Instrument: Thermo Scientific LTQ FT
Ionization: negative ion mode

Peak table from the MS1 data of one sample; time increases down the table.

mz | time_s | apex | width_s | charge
570.070 | 238 | 6.7e3 | 228 | -
1319.656 | 238 | 2.1e3 | 220 | -
356.934 | 241 | 4.3e3 | 250 | -
314.950 | 241 | 2.6e3 | 196 | -
1051.293 | 241 | 2.3e3 | 212 | -
221.963 | 241 | 2.0e3 | 243 | -
316.948 | 243 | 2.3e3 | 233 | -
422.925 | 243 | 2.0e3 | 236 | -
569.076 | 252 | 2.7e3 | 231 | -
278.918 | 252 | 2.5e3 | 236 | -
286.950 | 257 | 1.7e4 | 253 | 1
440.929 | 257 | 7.4e3 | 228 | -
438.932 | 257 | 5.8e3 | 230 | 1
380.129 | 257 | 2.3e3 | 241 | -
226.966 | 279 | 8.8e3 | 7 | -
526.880 | 279 | 2.0e3 | 7 | -
462.084 | 280 | 1.6e4 | 8 | -
322.942 | 280 | 9.0e3 | 26 | -
376.911 | 280 | 5.7e3 | 21 | -
682.891 | 282 | 1.9e4 | 19 | -
654.896 | 282 | 1.7e4 | 19 | -
540.913 | 282 | 1.6e4 | 19 | 1
683.892 | 282 | 1.5e4 | 17 | -
684.889 | 282 | 1.5e4 | 19 | -
656.894 | 282 | 1.4e4 | 17 | 1
564.899 | 282 | 1.1e4 | 19 | -
690.047 | 282 | 1.1e4 | 19 | -
791.868 | 282 | 9.5e3 | 16 | -
636.897 | 282 | 7.0e3 | 6 | -
504.898 | 282 | 6.9e3 | 19 | 1
648.888 | 283 | 1.1e4 | 17 | -
450.918 | 283 | 1.1e4 | 24 | -
276.961 | 283 | 4.1e3 | 7 | -
655.897 | 284 | 1.5e4 | 12 | -
755.831 | 284 | 1.1e4 | 14 | -
734.876 | 284 | 8.8e3 | 17 | 1
649.892 | 284 | 8.5e3 | 14 | 1
792.866 | 284 | 8.1e3 | 13 | -
593.906 | 284 | 4.4e3 | 6 | -
818.867 | 286 | 1.7e4 | 13 | 1
756.828 | 286 | 1.5e4 | 16 | 1
760.874 | 286 | 1.3e4 | 14 | -
773.378 | 286 | 1.2e4 | 6 | -
1015.841 | 286 | 1.2e4 | 9 | 2
798.870 | 286 | 1.1e4 | 17 | -
659.894 | 286 | 1.0e4 | 10 | -
262.931 | 286 | 1.0e4 | 19 | -
770.875 | 286 | 1.0e4 | 17 | -
1073.331 | 286 | 9.6e3 | 6 | 2
769.879 | 286 | 9.5e3 | 9 | -
754.829 | 286 | 9.2e3 | 14 | -
908.847 | 286 | 9.1e3 | 10 | -
768.879 | 286 | 9.0e3 | 13 | -
877.857 | 286 | 9.0e3 | 9 | -
658.892 | 286 | 8.8e3 | 13 | -
906.846 | 286 | 8.7e3 | 9 | -
830.869 | 286 | 7.6e3 | 13 | -
646.394 | 286 | 7.5e3 | 11 | -
1081.823 | 286 | 7.4e3 | 8 | -
870.814 | 286 | 6.4e3 | 8 | -
797.874 | 286 | 5.8e3 | 7 | -
378.908 | 286 | 5.6e3 | 10 | -
876.362 | 286 | 5.0e3 | 5 | -
671.892 | 287 | 1.6e4 | 10 | -
646.892 | 287 | 1.4e4 | 14 | 1
761.875 | 287 | 1.3e4 | 10 | 1
930.850 | 287 | 1.1e4 | 10 | 1
759.878 | 287 | 9.6e3 | 8 | -
887.854 | 287 | 9.4e3 | 6 | 2
765.376 | 287 | 8.5e3 | 9 | -
944.847 | 287 | 8.2e3 | 6 | -
829.866 | 287 | 6.2e3 | 6 | -
816.869 | 288 | 1.9e4 | 11 | -
1072.828 | 288 | 1.8e4 | 9 | 1
959.347 | 288 | 1.8e4 | 8 | 1
932.848 | 288 | 1.6e4 | 11 | 1
675.391 | 288 | 1.4e4 | 10 | -
815.872 | 288 | 1.4e4 | 11 | -
900.856 | 288 | 1.4e4 | 8 | 2
565.900 | 288 | 1.1e4 | 14 | 1
1071.829 | 288 | 9.8e3 | 9 | -
1018.832 | 288 | 9.5e3 | 9 | -
716.884 | 288 | 9.4e3 | 9 | 2
706.885 | 288 | 9.2e3 | 16 | 2
1186.808 | 288 | 8.7e3 | 8 | -
1188.809 | 288 | 8.7e3 | 6 | -
736.870 | 288 | 8.5e3 | 13 | -
601.905 | 288 | 8.4e3 | 10 | -
1047.830 | 288 | 7.0e3 | 9 | -
843.367 | 288 | 6.2e3 | 9 | -
1023.825 | 288 | 5.5e3 | 9 | -
306.880 | 288 | 4.2e3 | 11 | -
860.840 | 289 | 1.6e4 | 8 | 1
966.837 | 289 | 1.5e4 | 9 | -
859.841 | 289 | 1.5e4 | 9 | -
737.873 | 289 | 1.5e4 | 9 | 2
956.847 | 289 | 1.4e4 | 10 | -
623.891 | 289 | 1.4e4 | 8 | 2
786.375 | 289 | 1.4e4 | 9 | -
851.855 | 289 | 1.3e4 | 8 | 2
